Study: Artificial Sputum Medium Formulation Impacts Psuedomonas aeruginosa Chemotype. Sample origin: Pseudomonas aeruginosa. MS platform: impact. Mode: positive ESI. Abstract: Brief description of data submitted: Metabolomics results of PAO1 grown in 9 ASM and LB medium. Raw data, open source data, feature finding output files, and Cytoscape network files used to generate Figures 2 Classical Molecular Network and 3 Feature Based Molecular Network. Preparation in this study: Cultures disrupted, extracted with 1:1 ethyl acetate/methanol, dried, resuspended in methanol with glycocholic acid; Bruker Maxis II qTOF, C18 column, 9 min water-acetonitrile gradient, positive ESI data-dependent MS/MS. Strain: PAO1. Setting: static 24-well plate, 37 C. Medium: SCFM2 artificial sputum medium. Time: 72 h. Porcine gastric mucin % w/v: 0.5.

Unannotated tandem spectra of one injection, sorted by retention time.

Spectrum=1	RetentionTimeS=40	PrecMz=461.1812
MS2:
1) 136.061  100
2) 252.108  19
3) 210.078  11
4) 137.064  4
5) 117.053  2
END

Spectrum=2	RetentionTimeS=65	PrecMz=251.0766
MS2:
1) 137.045  100
2) 136.061  26
3) 138.047  13
4) 97.030  6
5) 178.918  6
6) 148.971  5
7) 110.036  4
8) 132.956  4
9) 119.042  3
10) 133.968  3
11) 153.896  3
12) 91.055  3
13) 196.140  3
14) 142.953  2
15) 181.016  2
16) 216.944  2
17) 109.054  2
18) 114.947  2
END

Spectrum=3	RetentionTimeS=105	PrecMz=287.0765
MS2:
1) 136.061  100
2) 112.052  28
3) 137.065  11
4) 174.094  10
5) 173.094  8
6) 99.095  7
7) 135.029  7
8) 86.099  6
9) 220.926  6
10) 139.034  5
11) 119.039  5
12) 97.026  4
13) 262.023  4
14) 113.964  4
15) 166.048  4
16) 181.935  4
17) 119.924  4
18) 203.082  4
END

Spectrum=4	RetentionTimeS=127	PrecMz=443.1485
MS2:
1) 233.067  100
2) 234.069  18
3) 244.129  17
4) 152.053  9
5) 178.084  7
6) 127.052  5
7) 169.132  5
8) 147.079  5
9) 332.140  5
10) 426.185  5
11) 70.066  4
12) 71.088  4
13) 116.075  4
14) 312.097  4
15) 155.083  4
16) 186.034  4
17) 173.129  4
18) 274.080  4
END

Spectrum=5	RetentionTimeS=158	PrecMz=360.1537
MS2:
1) 215.080  100
2) 243.074  14
3) 216.084  11
4) 200.058  8
5) 187.085  6
6) 159.091  5
7) 70.066  4
8) 229.149  4
9) 203.083  4
10) 231.074  4
11) 116.070  3
12) 120.079  3
13) 157.066  3
14) 170.060  2
15) 159.054  2
END

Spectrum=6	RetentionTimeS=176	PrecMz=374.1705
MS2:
1) 215.081  100
2) 243.077  18
3) 216.083  11
4) 200.058  8
5) 187.085  7
6) 203.081  5
7) 210.078  3
8) 187.051  3
9) 159.056  3
10) 231.075  2
11) 244.077  2
12) 211.082  2
13) 272.934  2
END

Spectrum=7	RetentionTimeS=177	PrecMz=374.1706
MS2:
1) 215.080  100
2) 243.077  17
3) 216.082  14
4) 203.080  9
5) 187.086  8
6) 210.079  8
7) 200.057  6
8) 211.084  5
9) 120.082  4
10) 244.080  4
11) 263.140  3
12) 132.103  3
13) 256.964  2
14) 159.065  2
15) 217.085  2
16) 229.156  2
17) 133.075  2
END

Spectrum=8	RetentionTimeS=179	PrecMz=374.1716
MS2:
1) 215.080  100
2) 243.076  19
3) 210.078  15
4) 216.085  15
5) 187.086  12
6) 211.082  7
7) 200.058  6
8) 203.081  6
9) 182.084  5
10) 70.066  4
11) 244.081  3
12) 188.089  3
13) 229.155  2
END

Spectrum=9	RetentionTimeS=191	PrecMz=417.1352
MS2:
1) 211.086  100
2) 207.055  87
3) 212.093  79
4) 417.136  40
5) 98.060  29
6) 206.046  26
7) 197.069  17
8) 208.058  12
9) 213.095  10
10) 124.075  9
11) 130.067  7
12) 223.087  6
13) 201.122  6
14) 182.083  5
15) 210.078  5
16) 96.080  5
17) 253.088  5
18) 194.047  4
END

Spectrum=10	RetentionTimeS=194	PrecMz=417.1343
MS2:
1) 211.086  100
2) 207.055  72
3) 212.092  53
4) 417.134  39
5) 98.060  35
6) 206.048  23
7) 197.070  15
8) 124.076  10
9) 213.099  9
10) 210.076  7
11) 194.047  7
12) 123.008  7
13) 294.123  5
14) 208.057  4
15) 233.072  4
16) 209.069  4
17) 403.122  4
18) 99.063  4
END

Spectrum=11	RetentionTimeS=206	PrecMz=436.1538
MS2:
1) 196.063  100
2) 209.071  13
3) 123.011  11
4) 197.067  11
5) 216.946  11
6) 211.085  10
7) 226.181  10
8) 296.200  10
9) 110.072  10
10) 70.068  8
11) 158.998  8
12) 246.019  7
13) 239.957  7
14) 248.065  7
15) 332.130  7
16) 97.031  7
17) 275.147  7
18) 162.090  7
END

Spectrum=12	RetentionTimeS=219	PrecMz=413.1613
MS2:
1) 209.069  100
2) 188.070  16
3) 210.075  15
4) 197.070  7
5) 127.046  6
6) 352.932  5
7) 246.023  5
8) 370.380  5
9) 352.107  4
10) 239.080  4
11) 370.887  4
12) 413.161  4
13) 237.006  4
14) 289.078  4
15) 137.077  4
16) 154.066  4
17) 84.082  4
18) 211.058  4
END
